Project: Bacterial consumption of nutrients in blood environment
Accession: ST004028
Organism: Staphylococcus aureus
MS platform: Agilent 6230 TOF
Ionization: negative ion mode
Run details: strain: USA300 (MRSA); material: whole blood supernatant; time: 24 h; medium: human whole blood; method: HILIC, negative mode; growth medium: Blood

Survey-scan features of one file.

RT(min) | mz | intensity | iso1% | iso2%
1.75 | 413.964 | 2.0e4 | - | -
1.75 | 88.987 | 2.0e4 | - | -
1.75 | 514.247 | 1.9e4 | - | -
1.75 | 500.231 | 1.9e4 | - | -
1.75 | 591.147 | 1.8e4 | - | -
1.75 | 163.030 | 1.6e4 | - | -
1.75 | 505.236 | 1.4e4 | - | -
1.75 | 528.261 | 1.3e4 | - | -
1.75 | 380.852 | 1.0e4 | - | -
1.75 | 556.794 | 8.9e3 | - | -
1.75 | 387.053 | 8.7e3 | - | -
1.75 | 670.042 | 7.1e3 | - | -
1.75 | 57.034 | 6.5e3 | - | -
1.76 | 196.893 | 2.9e4 | - | -
1.76 | 316.892 | 2.0e4 | - | -
1.76 | 378.856 | 2.0e4 | - | -
1.76 | 312.944 | 1.6e4 | - | -
1.76 | 655.255 | 1.6e4 | - | -
1.76 | 80.916 | 1.5e4 | - | -
1.76 | 59.014 | 1.2e4 | - | -
1.76 | 334.068 | 1.1e4 | - | -
1.76 | 827.853 | 1.1e4 | - | -
1.76 | 378.904 | 1.1e4 | - | -
1.76 | 410.922 | 1.1e4 | - | -
1.76 | 624.201 | 1.0e4 | - | -
1.76 | 494.178 | 1.0e4 | - | -
1.76 | 394.854 | 9.8e3 | - | -
1.76 | 350.969 | 8.9e3 | - | -
1.76 | 750.353 | 8.2e3 | - | -
1.76 | 274.005 | 7.3e3 | - | -
1.78 | 105.018 | 3.2e4 | - | -
1.78 | 735.335 | 2.7e4 | 45 | -
1.78 | 182.031 | 2.7e4 | - | -
1.78 | 174.947 | 2.4e4 | - | -
1.78 | 363.120 | 2.2e4 | - | -
1.78 | 321.036 | 1.8e4 | - | -
1.78 | 541.159 | 1.8e4 | - | -
1.78 | 189.017 | 1.7e4 | - | -
1.78 | 265.144 | 1.6e4 | - | -
1.78 | 78.918 | 1.4e4 | - | -
1.78 | 298.886 | 1.4e4 | - | -
1.78 | 513.159 | 1.3e4 | - | -
1.78 | 204.038 | 1.1e4 | - | -
1.78 | 194.029 | 1.1e4 | - | -
1.78 | 508.203 | 1.1e4 | - | -
1.78 | 171.058 | 9.9e3 | - | -
1.78 | 309.163 | 9.0e3 | - | -
1.78 | 130.048 | 8.7e3 | - | -
1.80 | 501.223 | 3.1e4 | - | -
1.80 | 150.021 | 2.9e4 | - | -
1.80 | 129.018 | 2.7e4 | - | -
1.80 | 370.992 | 2.7e4 | - | -
1.80 | 721.321 | 2.4e4 | 44 | -
1.80 | 467.157 | 2.3e4 | - | -
1.80 | 729.874 | 1.9e4 | - | -
1.80 | 384.081 | 1.7e4 | - | -
1.80 | 424.066 | 1.7e4 | - | -
1.80 | 346.006 | 1.6e4 | - | -
1.80 | 407.135 | 1.6e4 | - | -
1.80 | 330.952 | 1.6e4 | - | -
1.80 | 421.143 | 1.6e4 | - | -
1.80 | 291.026 | 1.5e4 | - | -
1.80 | 533.214 | 1.5e4 | - | -
1.80 | 479.166 | 1.5e4 | - | -
1.80 | 477.224 | 1.4e4 | - | -
1.80 | 199.971 | 1.4e4 | - | -
1.80 | 631.897 | 1.3e4 | - | -
1.80 | 332.956 | 1.2e4 | - | -
1.80 | 379.068 | 1.2e4 | - | -
1.80 | 707.308 | 1.2e4 | - | -
1.80 | 398.104 | 1.1e4 | - | -
1.80 | 465.180 | 1.1e4 | - | -
1.80 | 252.018 | 1.0e4 | - | -
1.80 | 327.018 | 1.0e4 | - | -
1.80 | 130.998 | 1.0e4 | - | -
1.80 | 495.188 | 9.7e3 | - | -
1.80 | 373.064 | 9.7e3 | - | -
1.80 | 853.104 | 9.0e3 | - | -
1.80 | 435.167 | 8.8e3 | - | -
1.80 | 118.997 | 8.4e3 | - | -
1.80 | 353.207 | 8.4e3 | - | -
1.80 | 350.973 | 8.2e3 | - | -
1.80 | 415.072 | 6.9e3 | - | -
1.81 | 517.216 | 3.0e4 | 37 | -
1.81 | 354.062 | 2.6e4 | - | -
1.81 | 217.014 | 2.6e4 | - | -
1.81 | 322.004 | 2.5e4 | - | -
1.81 | 749.351 | 2.1e4 | - | -
1.81 | 451.185 | 1.9e4 | - | -
1.81 | 468.142 | 1.9e4 | - | -
1.81 | 530.270 | 1.8e4 | - | -
1.81 | 248.026 | 1.6e4 | - | -
1.81 | 268.992 | 1.5e4 | - | -
1.81 | 744.766 | 1.4e4 | - | -
1.81 | 516.237 | 1.3e4 | - | -
1.81 | 504.187 | 1.3e4 | - | -
1.81 | 176.840 | 1.3e4 | - | -
1.81 | 490.198 | 1.2e4 | - | -
1.81 | 476.206 | 1.1e4 | - | -
1.81 | 488.129 | 1.0e4 | - | -
1.81 | 481.177 | 9.9e3 | - | -
1.81 | 475.108 | 9.6e3 | - | -
1.81 | 257.026 | 9.1e3 | - | -
1.81 | 178.888 | 8.7e3 | - | -
1.81 | 763.367 | 8.3e3 | - | -
1.81 | 221.952 | 7.7e3 | - | -
1.81 | 532.231 | 7.4e3 | - | -
1.83 | 223.041 | 1.8e4 | - | -
1.83 | 381.109 | 1.4e4 | - | -
1.83 | 249.973 | 1.3e4 | - | -
1.83 | 502.198 | 1.3e4 | - | -
1.83 | 522.214 | 1.2e4 | - | -
1.83 | 122.975 | 1.2e4 | - | -
1.83 | 537.202 | 1.2e4 | - | -
1.83 | 303.020 | 1.1e4 | - | -
1.83 | 240.000 | 1.1e4 | - | -
1.83 | 318.079 | 1.0e4 | - | -
1.83 | 337.050 | 9.7e3 | - | -
1.83 | 284.982 | 9.3e3 | - | -
1.83 | 156.013 | 9.2e3 | - | -
1.83 | 220.953 | 8.7e3 | - | -
1.83 | 525.181 | 6.8e3 | - | -
1.85 | 521.199 | 2.6e4 | - | -
1.85 | 192.956 | 2.4e4 | - | -
1.85 | 1056.959 | 2.0e4 | - | -
1.85 | 646.790 | 2.0e4 | - | -
1.85 | 539.211 | 1.2e4 | - | -
1.85 | 279.031 | 1.1e4 | - | -
1.85 | 334.064 | 1.0e4 | - | -
1.85 | 232.037 | 9.3e3 | - | -
1.85 | 255.990 | 8.0e3 | - | -
1.85 | 499.181 | 7.7e3 | - | -
1.85 | 236.093 | 7.1e3 | - | -
1.85 | 237.054 | 7.0e3 | - | -
1.86 | 278.013 | 3.0e4 | - | -
1.86 | 535.219 | 2.6e4 | - | -
1.86 | 225.016 | 2.1e4 | - | -
1.86 | 519.207 | 2.1e4 | - | -
1.86 | 154.962 | 1.9e4 | - | -
1.86 | 848.752 | 1.8e4 | - | -
1.86 | 308.998 | 1.8e4 | - | -
1.86 | 414.089 | 1.6e4 | - | -
1.86 | 463.228 | 1.4e4 | - | -
1.86 | 785.516 | 1.4e4 | 58 | -
1.86 | 485.151 | 1.4e4 | - | -
1.86 | 94.924 | 1.4e4 | - | -
1.86 | 668.805 | 1.2e4 | - | -
1.86 | 597.187 | 1.2e4 | - | -
1.86 | 194.032 | 9.9e3 | - | -
1.86 | 547.222 | 9.8e3 | - | -
1.86 | 536.214 | 9.4e3 | - | -
1.86 | 621.166 | 8.4e3 | - | -
1.86 | 635.059 | 7.3e3 | - | -
1.86 | 472.132 | 6.6e3 | - | -
1.88 | 523.186 | 1.9e4 | - | -
1.88 | 94.981 | 1.8e4 | - | -
1.88 | 433.187 | 1.7e4 | - | -
1.88 | 771.500 | 1.7e4 | 58 | -
1.88 | 310.003 | 1.6e4 | - | -
1.88 | 351.068 | 1.5e4 | - | -
1.88 | 157.009 | 1.5e4 | - | -
1.88 | 549.230 | 1.2e4 | - | -
1.88 | 156.924 | 9.5e3 | - | -
1.88 | 251.057 | 8.8e3 | - | -
1.88 | 446.098 | 8.8e3 | - | -
1.88 | 1053.880 | 8.5e3 | - | -
1.88 | 126.990 | 8.1e3 | - | -
1.88 | 810.166 | 7.3e3 | - | -
1.90 | 592.236 | 3.3e4 | 33 | -
1.90 | 224.024 | 2.3e4 | - | -
1.90 | 1057.898 | 2.0e4 | - | -
1.90 | 178.840 | 1.8e4 | - | -
1.90 | 1056.936 | 1.7e4 | - | -
1.90 | 261.028 | 1.6e4 | - | -
1.90 | 238.985 | 1.2e4 | - | -
1.90 | 84.976 | 1.1e4 | - | -
1.90 | 682.339 | 1.0e4 | - | -
1.90 | 239.055 | 9.0e3 | - | -
1.90 | 690.216 | 8.9e3 | - | -
1.90 | 236.977 | 8.8e3 | - | -
1.90 | 284.045 | 8.8e3 | - | -
1.90 | 652.355 | 8.8e3 | - | -
1.90 | 230.004 | 8.7e3 | - | -
1.90 | 696.353 | 8.4e3 | - | -
1.90 | 1038.008 | 7.8e3 | - | -
1.90 | 946.728 | 7.0e3 | - | -
1.90 | 695.361 | 6.1e3 | - | -
1.91 | 136.943 | 3.1e4 | - | -
1.91 | 265.993 | 2.5e4 | - | -
1.91 | 92.927 | 2.0e4 | - | -
1.91 | 229.042 | 1.8e4 | - | -
1.91 | 326.024 | 1.4e4 | - | -
1.91 | 291.030 | 1.1e4 | - | -
1.91 | 374.048 | 1.0e4 | - | -
1.91 | 172.841 | 1.0e4 | - | -
1.91 | 180.838 | 8.4e3 | - | -
1.91 | 174.837 | 8.2e3 | - | -
1.91 | 498.292 | 6.7e3 | - | -
1.91 | 201.800 | 6.4e3 | - | -
1.93 | 133.948 | 3.2e4 | - | -
1.93 | 495.300 | 2.4e4 | - | -
1.93 | 200.095 | 1.8e4 | - | -
1.93 | 249.967 | 1.6e4 | - | -
1.93 | 160.966 | 1.1e4 | - | -
1.93 | 342.051 | 1.1e4 | - | -
1.93 | 221.949 | 7.2e3 | - | -
1.95 | 202.092 | 1.4e4 | - | -
1.95 | 711.104 | 1.1e4 | - | -
1.95 | 809.081 | 1.0e4 | - | -
1.95 | 232.929 | 9.1e3 | - | -
1.95 | 70.946 | 8.3e3 | - | -
1.95 | 613.136 | 7.0e3 | - | -
1.95 | 864.726 | 6.7e3 | - | -
1.96 | 198.024 | 3.2e4 | - | -
1.96 | 196.935 | 2.5e4 | - | -
1.96 | 136.027 | 2.5e4 | - | -
1.96 | 750.775 | 2.4e4 | - | -
1.96 | 129.026 | 2.1e4 | - | -
1.96 | 591.150 | 2.0e4 | - | -
1.96 | 144.033 | 1.6e4 | - | -
1.96 | 160.057 | 1.6e4 | - | -
1.96 | 146.036 | 1.4e4 | - | -
1.96 | 597.182 | 1.4e4 | - | -
1.96 | 271.062 | 1.4e4 | - | -
1.96 | 548.814 | 1.3e4 | - | -
1.96 | 766.753 | 1.2e4 | - | -
1.96 | 132.028 | 1.1e4 | - | -
1.96 | 450.837 | 9.1e3 | - | -
1.96 | 679.807 | 8.9e3 | - | -
1.96 | 376.156 | 6.2e3 | - | -
1.98 | 180.033 | 2.7e4 | - | -
1.98 | 376.057 | 2.4e4 | - | -
1.98 | 341.977 | 2.3e4 | - | -
1.98 | 1087.019 | 2.3e4 | - | -
1.98 | 454.123 | 2.2e4 | 43 | -
1.98 | 607.264 | 2.2e4 | 45 | -
1.98 | 453.137 | 2.1e4 | - | -
1.98 | 652.798 | 2.1e4 | - | -
1.98 | 344.062 | 1.9e4 | - | -
1.98 | 494.172 | 1.8e4 | - | -
1.98 | 609.279 | 1.5e4 | - | -
1.98 | 414.074 | 1.4e4 | - | -
1.98 | 626.341 | 1.3e4 | - | -
1.98 | 511.301 | 1.3e4 | - | -
1.98 | 567.229 | 1.3e4 | - | -
1.98 | 360.055 | 1.2e4 | - | -
1.98 | 562.219 | 1.2e4 | - | -
1.98 | 152.006 | 1.2e4 | - | -
1.98 | 483.267 | 1.1e4 | - | -
1.98 | 199.968 | 1.1e4 | - | -
1.98 | 319.067 | 9.6e3 | - | -
1.98 | 456.845 | 8.9e3 | - | -
1.98 | 619.827 | 8.4e3 | - | -
1.98 | 570.820 | 7.3e3 | - | -
1.98 | 470.116 | 6.7e3 | - | -
1.98 | 885.544 | 6.4e3 | - | -
2.00 | 287.051 | 2.2e4 | - | -
2.00 | 185.021 | 2.1e4 | - | -
2.00 | 334.049 | 2.0e4 | - | -
2.00 | 619.286 | 1.8e4 | - | -
2.00 | 581.249 | 1.6e4 | - | -
2.00 | 486.104 | 1.4e4 | - | -
2.00 | 587.265 | 1.4e4 | - | -
2.00 | 469.121 | 1.4e4 | - | -
2.00 | 649.260 | 1.2e4 | 49 | -
2.00 | 385.131 | 1.2e4 | - | -
2.00 | 320.068 | 8.7e3 | - | -
2.00 | 697.316 | 8.6e3 | - | -
2.00 | 711.332 | 6.9e3 | - | -
2.00 | 414.884 | 6.4e3 | - | -
2.01 | 434.862 | 2.8e4 | - | -
2.01 | 352.966 | 2.8e4 | - | -
2.01 | 216.928 | 2.5e4 | - | -
2.01 | 318.079 | 1.4e4 | - | -
2.01 | 400.080 | 1.2e4 | - | -
2.01 | 370.077 | 1.1e4 | - | -
2.01 | 385.126 | 1.1e4 | - | -
2.01 | 485.132 | 1.0e4 | - | -
2.01 | 330.881 | 9.9e3 | - | -
2.01 | 356.139 | 8.0e3 | - | -
2.01 | 75.009 | 7.4e3 | - | -
2.01 | 282.103 | 6.9e3 | - | -
2.01 | 608.835 | 6.5e3 | - | -
2.01 | 683.319 | 6.3e3 | - | -
2.03 | 219.045 | 1.9e4 | - | -
2.03 | 479.117 | 1.9e4 | - | -
2.03 | 380.085 | 1.6e4 | - | -
2.03 | 354.074 | 1.6e4 | - | -
2.03 | 624.327 | 1.6e4 | - | -
2.03 | 361.120 | 1.5e4 | - | -
2.03 | 279.046 | 1.5e4 | - | -
2.03 | 326.049 | 1.4e4 | - | -
2.03 | 554.821 | 1.4e4 | - | -
2.03 | 638.340 | 1.2e4 | - | -
2.03 | 112.038 | 1.2e4 | - | -
2.03 | 210.037 | 1.1e4 | - | -
2.03 | 598.284 | 1.0e4 | - | -
2.03 | 433.187 | 1.0e4 | - | -
2.03 | 252.019 | 9.4e3 | - | -
2.03 | 667.328 | 8.6e3 | - | -
2.03 | 489.190 | 8.1e3 | - | -
2.03 | 372.094 | 6.8e3 | - | -
2.03 | 525.172 | 6.7e3 | - | -
2.03 | 698.310 | 6.6e3 | - | -
2.03 | 440.127 | 6.5e3 | - | -
2.05 | 289.002 | 2.3e4 | - | -
2.05 | 453.035 | 2.2e4 | - | -
2.05 | 129.019 | 1.6e4 | - | -
2.05 | 182.033 | 1.3e4 | - | -
2.05 | 639.318 | 1.1e4 | - | -
2.05 | 248.034 | 1.0e4 | - | -
2.05 | 653.321 | 9.5e3 | - | -
2.05 | 381.081 | 9.3e3 | - | -
2.05 | 602.217 | 8.0e3 | - | -
2.05 | 412.115 | 6.7e3 | - | -
2.06 | 425.124 | 3.0e4 | - | -
2.06 | 693.249 | 2.9e4 | 39 | -
2.06 | 765.212 | 1.1e4 | - | -
2.06 | 213.010 | 1.1e4 | - | -
2.06 | 610.312 | 9.8e3 | - | -
2.06 | 539.204 | 7.5e3 | - | -
2.06 | 572.989 | 7.5e3 | - | -
2.06 | 352.881 | 6.8e3 | - | -
2.08 | 364.059 | 2.9e4 | - | -
2.08 | 196.928 | 2.4e4 | - | -
2.08 | 439.014 | 1.8e4 | - | -
2.08 | 597.287 | 1.5e4 | - | -
2.08 | 310.004 | 1.0e4 | - | -
2.08 | 366.969 | 8.2e3 | - | -
2.08 | 596.290 | 7.8e3 | - | -
2.08 | 885.169 | 7.1e3 | - | -
2.08 | 502.182 | 6.8e3 | - | -
2.08 | 813.227 | 6.4e3 | - | -
2.08 | 523.211 | 5.9e3 | - | -
2.10 | 678.887 | 2.2e4 | - | -
2.10 | 667.236 | 1.7e4 | - | -
2.10 | 268.991 | 1.1e4 | - | -
2.10 | 798.849 | 9.8e3 | - | -
2.10 | 412.110 | 7.5e3 | - | -
2.10 | 161.003 | 5.8e3 | - | -
2.11 | 482.932 | 2.4e4 | - | -
2.11 | 601.212 | 1.7e4 | - | -
2.11 | 700.868 | 1.4e4 | - | -
2.13 | 263.017 | 2.9e4 | - | -
2.13 | 364.053 | 2.7e4 | - | -
2.13 | 463.200 | 2.4e4 | 37 | -
2.13 | 377.064 | 1.5e4 | - | -
2.13 | 503.201 | 1.3e4 | - | -
2.13 | 303.051 | 1.3e4 | - | -
2.13 | 321.029 | 1.3e4 | - | -
2.13 | 345.062 | 1.2e4 | - | -
2.13 | 489.172 | 1.0e4 | - | -
2.13 | 532.252 | 9.9e3 | - | -
2.13 | 473.116 | 8.9e3 | - | -
2.13 | 485.223 | 8.9e3 | - | -
2.13 | 509.196 | 8.2e3 | - | -
2.13 | 602.892 | 7.8e3 | - | -
2.13 | 371.070 | 7.3e3 | - | -
2.13 | 114.935 | 7.3e3 | - | -
2.13 | 299.033 | 6.1e3 | - | -
2.15 | 333.064 | 1.5e4 | - | -
2.15 | 559.240 | 1.3e4 | - | -
2.15 | 286.981 | 1.1e4 | - | -
2.15 | 642.296 | 9.9e3 | - | -
2.15 | 305.052 | 9.0e3 | - | -
2.15 | 705.925 | 8.3e3 | - | -
2.15 | 334.109 | 8.3e3 | - | -
2.15 | 252.025 | 8.0e3 | - | -
2.15 | 428.093 | 7.2e3 | - | -
2.15 | 400.918 | 6.2e3 | - | -
2.16 | 187.008 | 1.7e4 | - | -
2.16 | 281.011 | 1.3e4 | - | -
2.16 | 449.182 | 9.9e3 | - | -
2.16 | 656.305 | 9.5e3 | - | -
2.16 | 485.229 | 9.4e3 | - | -
2.16 | 387.080 | 8.9e3 | - | -
2.16 | 151.027 | 8.7e3 | - | -
2.16 | 317.046 | 7.6e3 | - | -
2.16 | 668.351 | 7.4e3 | - | -
2.16 | 316.035 | 7.0e3 | - | -
2.16 | 382.089 | 6.2e3 | - | -
2.16 | 304.001 | 6.0e3 | - | -
2.18 | 347.082 | 2.8e4 | - | -
2.18 | 487.988 | 2.3e4 | - | -
2.18 | 495.204 | 1.6e4 | - | -
2.18 | 478.218 | 1.6e4 | - | -
2.18 | 607.947 | 1.5e4 | - | -
2.18 | 180.052 | 1.0e4 | - | -
2.18 | 314.047 | 1.0e4 | - | -
2.18 | 397.113 | 9.2e3 | - | -
2.18 | 515.028 | 8.5e3 | - | -
2.18 | 351.064 | 8.2e3 | - | -
2.18 | 235.988 | 6.7e3 | - | -
2.18 | 1067.931 | 5.9e3 | - | -
2.20 | 519.254 | 3.3e4 | 33 | -
2.20 | 662.910 | 2.9e4 | - | -
2.20 | 115.919 | 2.6e4 | - | -
2.20 | 472.013 | 1.8e4 | - | -
2.20 | 230.014 | 1.7e4 | - | -
2.20 | 466.957 | 1.5e4 | - | -
